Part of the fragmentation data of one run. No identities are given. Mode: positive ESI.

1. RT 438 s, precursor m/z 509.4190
>30% | 89.0621; 133.0893; 177.1175; 507.3445
5-30% | 71.0887; 85.1038; 111.1199; 134.0928; 274.1871; 283.1798; 289.1685; 327.2149; 333.1956; 340.2278

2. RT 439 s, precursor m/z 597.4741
>30% | 89.0622; 133.0893; 177.1169
5-30% | 71.0877; 85.1036; 99.1194; 111.1201; 113.1360; 117.0924; 134.0936; 221.1434; 362.2436; 415.2669; 595.3996

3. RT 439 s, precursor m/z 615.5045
>30% | 89.0625; 133.0893; 177.1168; 597.4731
5-30% | 85.1041; 113.1360; 127.1517; 134.0923; 221.1433; 271.2696; 315.2967; 415.2660; 598.4791; 615.5059

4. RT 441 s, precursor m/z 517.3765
>30% | 517.3799
<5% | 89.0614; 124.0838; 133.0878; 177.1135; 251.0837; 277.0981; 333.1950; 514.3177; 514.8274; 515.3290; 515.3688

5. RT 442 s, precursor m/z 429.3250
>30% | 429.3253
5-30% | 85.0308
<5% | 89.0615; 133.0896; 144.1049; 207.0564; 233.0720; 251.0841; 277.1014; 321.1257; 367.2911; 406.2636; 426.3637; 427.3686

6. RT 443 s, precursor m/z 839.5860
>30% | 839.5859
<5% | 89.0616; 133.0876; 177.1146; 283.2688; 835.6372; 836.6402

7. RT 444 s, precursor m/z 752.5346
>30% | 752.5349
<5% | 283.2681

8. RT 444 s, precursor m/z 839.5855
>30% | 839.5861
<5% | 89.0618; 133.0880; 177.1140; 283.2669; 501.2691; 835.6364; 836.6405; 837.5106; 838.0190

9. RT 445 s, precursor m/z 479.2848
>30% | 137.0017; 219.0083
5-30% | 89.0614; 133.0882; 191.0133; 200.9978; 220.0115; 237.0190; 275.0715; 283.1798; 293.0829; 349.1462
<5% | 147.0241; 193.0652

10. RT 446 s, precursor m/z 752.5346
>30% | 752.5350
<5% | 283.2673

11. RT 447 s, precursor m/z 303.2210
>30% | 89.0255
5-30% | 71.0142; 145.0876; 249.0405
<5% | 161.0656

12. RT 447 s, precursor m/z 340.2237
>30% | 105.0348; 163.0779; 251.0839; 340.2242
5-30% | 161.0671; 181.0413; 205.0933; 207.0568; 233.0725; 277.0996; 280.2683; 298.2794; 318.2117; 321.1266

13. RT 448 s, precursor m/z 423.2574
>30% | 152.9969; 162.9814; 180.9921
5-30% | 134.9860; 199.0030
<5% | 181.9957; 237.0559

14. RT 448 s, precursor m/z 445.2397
>30% | 443.3416; 445.2397
5-30% | 179.0704; 259.0383; 315.1019; 333.1123; 389.1763
<5% | 177.0315; 287.1057; 343.1708; 371.1655; 390.1800

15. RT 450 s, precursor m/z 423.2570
>30% | 152.9967; 162.9811; 180.9919
5-30% | 134.9857; 199.0028
<5% | 181.9953; 237.0553

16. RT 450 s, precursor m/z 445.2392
>30% | 443.3413
5-30% | 445.2397
<5% | 179.0703; 259.0380; 315.1016; 333.1119; 389.1757

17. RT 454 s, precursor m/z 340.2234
>30% | 105.0343; 163.0760; 251.0842; 340.2228
5-30% | 86.0623; 161.0668; 181.0394; 207.0556; 227.1049; 233.0734; 249.1223; 277.0982; 318.2096; 321.1259

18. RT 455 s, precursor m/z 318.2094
>30% | 149.0613; 150.0649; 161.0682; 207.0568; 251.0828; 277.0979; 318.2093
5-30% | 105.0356; 163.0288; 183.0816; 189.0439; 227.1062; 233.0728; 296.1954

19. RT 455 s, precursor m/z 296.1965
>30% | 161.0670; 163.0297; 183.0786; 207.0556; 233.0719; 251.0835; 277.0975; 296.1959
5-30% | 148.0582; 181.0396; 189.0457; 205.0938; 225.0644; 274.1844

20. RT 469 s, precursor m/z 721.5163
>30% | 721.5162
<5% | 87.0459; 89.0611; 133.0840; 184.0726; 261.1372; 283.2704; 311.2975; 337.1107; 365.1450; 718.4901; 719.4145; 719.4578

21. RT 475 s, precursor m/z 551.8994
>30% | 117.0920; 549.3826; 550.3854
5-30% | 89.0609; 133.0874; 175.1364; 233.1760; 255.1577; 331.2128; 371.2433; 389.2525; 447.2915; 503.3310; 505.3386

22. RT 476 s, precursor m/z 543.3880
>30% | 117.0908; 175.1336; 313.2032; 331.2109; 337.1070; 389.2556; 447.2960; 505.3400; 541.3873
5-30% | 89.0613; 177.1149; 273.1688; 390.2610; 429.2908

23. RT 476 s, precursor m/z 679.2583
>30% | 337.1063; 365.1393; 677.4888
5-30% | 338.1106; 366.1422
<5% | 311.2969; 367.1446; 367.1992

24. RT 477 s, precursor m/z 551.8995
>30% | 549.3817
5-30% | 117.0917; 133.0901; 175.1348; 203.1122; 331.2124; 367.1966; 371.2449; 389.2590; 429.2803; 447.2982; 505.3439; 550.3859

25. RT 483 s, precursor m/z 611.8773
>30% | 283.2645; 611.8770
5-30% | 89.0605; 133.0860; 284.2689
<5% | 87.0443; 111.0451; 285.2744; 311.3016; 312.2986; 567.2848; 608.3765; 609.3441; 610.3655

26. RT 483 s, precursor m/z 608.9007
>30% | 283.2641
5-30% | 89.0601; 133.0873; 177.1137; 284.2697; 307.2645; 311.2944; 605.4099
<5% | 99.0446; 111.0444; 285.2671; 337.1106; 606.4131; 607.3959

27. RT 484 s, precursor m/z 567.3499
>30% | 283.2651; 567.3499
5-30% | 284.2688
<5% | 89.0595; 99.0461; 109.0993; 116.0713; 133.0868; 151.0759; 285.2731; 435.2242; 543.3986; 564.3406; 565.3439

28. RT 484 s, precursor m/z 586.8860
>30% | 283.2646; 583.9020
5-30% | 89.0606; 133.0865; 177.1133; 284.2682; 583.3992; 584.4059; 584.9045
<5% | 283.2162; 285.2756; 395.2076; 415.1962; 585.2517

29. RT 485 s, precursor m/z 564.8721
>30% | 283.2648
5-30% | 133.0867; 284.2687
<5% | 89.0611; 99.0457; 117.0907; 175.1328; 307.2669; 435.2232; 437.2372; 479.2448; 563.3651

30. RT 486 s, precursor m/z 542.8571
>30% | 283.2652
5-30% | 89.0610; 133.0865; 284.2690
<5% | 85.1022; 115.0756; 177.1120; 260.1106; 285.2739; 311.1887; 337.1069; 435.2315; 445.2807; 479.2550

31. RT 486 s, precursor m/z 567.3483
>30% | 283.2649; 567.3492
5-30% | 133.0857; 284.2673
<5% | 81.0719; 87.0455; 89.0612; 117.0922; 177.1140; 283.2092; 285.2711; 564.3408; 564.8403; 565.3623

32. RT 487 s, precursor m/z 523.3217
>30% | 283.2643; 523.3215
5-30% | 284.2670
<5% | 89.0644; 99.0448; 109.1001; 133.0863; 177.1141; 285.2683; 308.3254; 520.3124; 520.8163; 521.2668; 521.3133

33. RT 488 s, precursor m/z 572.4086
>30% | 117.0924; 175.1344; 337.1047; 569.3644; 569.8633; 570.3665
5-30% | 261.1106; 283.2613; 313.1968; 331.2083; 365.1390; 389.2531; 447.2939; 505.3383

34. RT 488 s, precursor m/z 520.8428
>30% | 283.2655
5-30% | 89.0600; 284.2680; 519.2631
<5% | 95.0907; 133.0839; 149.0607; 155.0723; 260.1077; 347.1740; 375.1982; 477.3471; 518.3456; 518.3803

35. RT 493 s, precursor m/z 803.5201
>30% | 803.5199
<5% | 184.0749; 283.2651; 284.2690; 311.2976

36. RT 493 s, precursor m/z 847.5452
>30% | 847.5466
5-30% | 283.2643; 284.2675
<5% | 89.0617; 133.0865; 177.1119; 184.0760; 285.2733; 311.2958; 602.3240; 827.5749; 845.5748

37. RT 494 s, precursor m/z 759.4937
>30% | 759.4937
5-30% | 184.0742
<5% | 185.0781; 283.2685; 284.2686; 311.2961; 337.1043; 445.2380; 446.2247; 722.4418; 757.4951

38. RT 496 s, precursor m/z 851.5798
>30% | 851.5783
5-30% | 283.2650; 284.2675
<5% | 133.0865; 285.2745; 337.1135; 601.3155; 847.5448; 847.6312; 848.5505; 848.6418; 849.5598

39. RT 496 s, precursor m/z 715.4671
>30% | 715.4661
5-30% | 184.0748; 311.2970
<5% | 261.1100; 283.2679; 284.2647; 306.2834; 337.1053; 713.4719

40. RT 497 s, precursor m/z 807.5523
>30% | 807.5508
5-30% | 283.2640; 284.2675
<5% | 89.0618; 133.0856; 184.0751; 285.2687; 311.2957; 337.1108; 803.5148; 804.5204; 805.5281

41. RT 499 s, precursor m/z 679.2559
>30% | 337.1068; 365.1385; 676.4737
5-30% | 338.1097; 366.1414; 675.4706; 677.4764
<5% | 367.1463

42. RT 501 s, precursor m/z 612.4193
>30% | 612.4194
5-30% | 283.2649
<5% | 117.0904; 175.1320; 284.2667; 315.0992; 337.1042; 389.2546; 447.2960; 505.3419; 563.3808; 609.3462; 609.4123; 610.3447

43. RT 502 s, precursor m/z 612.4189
>30% | 612.4187
5-30% | 283.2645
<5% | 117.0908; 175.1334; 233.1753; 284.2682; 389.2541; 447.2981; 563.3796; 609.3431; 609.4061; 609.9130; 610.3474; 610.4031

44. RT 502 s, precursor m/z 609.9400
>30% | 117.0907; 175.1347; 283.2655; 389.2532
5-30% | 186.1250; 209.0592; 233.1771; 255.1584; 284.2671; 313.1989; 337.1078; 447.2985; 505.3405; 563.3828

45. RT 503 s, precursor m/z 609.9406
>30% | 117.0919; 175.1349; 233.1769; 283.2645; 313.2011; 389.2556; 447.2988; 505.3365; 563.3838
5-30% | 157.1215; 186.1248; 255.1567; 331.2115; 506.3337

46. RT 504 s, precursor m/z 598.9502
>30% | 117.0916; 175.1346; 389.2541; 447.2952; 505.3381; 563.3801
5-30% | 115.0764; 157.1044; 157.1236; 233.1752; 313.2011; 331.2119; 371.2400; 564.3870

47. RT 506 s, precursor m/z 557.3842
>30% | 87.0439; 89.0575; 261.1176; 337.1087; 519.3124; 554.3688; 555.4141
5-30% | 133.0853; 417.2514; 555.3557

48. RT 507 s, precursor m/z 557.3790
>30% | 87.0461; 177.1139; 227.1697; 285.0312; 337.1028; 355.0745; 519.3071; 520.3127; 554.8758

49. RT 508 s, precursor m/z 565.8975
>30% | 207.1427; 337.1037; 545.3664; 562.8762; 563.3734

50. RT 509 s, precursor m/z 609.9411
>30% | 115.0764; 117.0916; 175.1314; 337.1121; 447.2928; 606.9128; 608.4080
5-30% | 97.0655; 116.0798; 157.1245; 309.2785; 365.1352; 505.3403; 563.3937

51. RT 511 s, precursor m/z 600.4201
>30% | 115.0758
5-30% | 97.0657; 99.0817; 116.0778; 231.1589; 261.1118; 311.1815; 365.1374; 369.2221; 387.2370; 445.2779; 447.2948; 505.3362; 597.3922

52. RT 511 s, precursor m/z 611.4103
>30% | 611.4099
5-30% | 115.0766; 309.2796; 609.3455
<5% | 89.0590; 99.0832; 117.0908; 310.2832; 337.1014; 561.3566; 609.4543

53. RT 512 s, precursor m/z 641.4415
>30% | 641.4395
<5% | 117.0926; 157.1231; 175.1330; 255.1563; 325.2023; 331.2051; 337.1078; 365.1330; 371.2391; 389.2522; 447.3005; 638.4408; 639.4288

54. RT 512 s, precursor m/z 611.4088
>30% | 611.4126
5-30% | 115.0756; 609.3412
<5% | 309.2758; 337.1082; 561.3663; 561.8581; 608.4224

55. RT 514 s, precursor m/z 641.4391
>30% | 641.4404
<5% | 117.0916; 175.1348; 233.1752; 313.2011; 325.2006; 331.2105; 337.1054; 389.2531; 447.2928; 448.2978; 505.3397; 638.4292; 639.3816

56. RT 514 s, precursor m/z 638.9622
>30% | 117.0916; 175.1326; 325.2012; 337.1048; 447.2952; 505.3375
5-30% | 157.1045; 186.1253; 233.1760; 313.1992; 331.2112; 389.2538; 563.3805; 621.4196

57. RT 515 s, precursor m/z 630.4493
>30% | 117.0911; 175.1329; 233.1752; 313.1994; 331.2113; 389.2525; 447.2960; 505.3352; 563.3802; 621.4229
5-30% | 157.1045; 255.1576; 371.2396; 506.3372

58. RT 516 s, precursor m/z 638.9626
>30% | 117.0910; 175.1333; 186.1243; 233.1749; 325.1977; 331.2118; 337.1076; 389.2508; 447.2942; 505.3354; 563.3787; 621.4255
5-30% | 157.1040; 313.1989

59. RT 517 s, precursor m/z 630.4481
>30% | 117.0910; 175.1333; 233.1756; 313.1998; 389.2531; 447.2934; 505.3373; 563.3792; 621.4257
5-30% | 115.0746; 157.1044; 157.1222; 331.2065; 371.2407

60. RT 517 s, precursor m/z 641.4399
>30% | 641.4389
<5% | 117.0912; 157.1045; 175.1322; 233.1780; 313.1973; 325.2007; 331.2118; 337.1073; 389.2519; 447.2925; 505.3394; 563.3787; 621.4195

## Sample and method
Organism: Homo sapiens
MS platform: maXis
Preparation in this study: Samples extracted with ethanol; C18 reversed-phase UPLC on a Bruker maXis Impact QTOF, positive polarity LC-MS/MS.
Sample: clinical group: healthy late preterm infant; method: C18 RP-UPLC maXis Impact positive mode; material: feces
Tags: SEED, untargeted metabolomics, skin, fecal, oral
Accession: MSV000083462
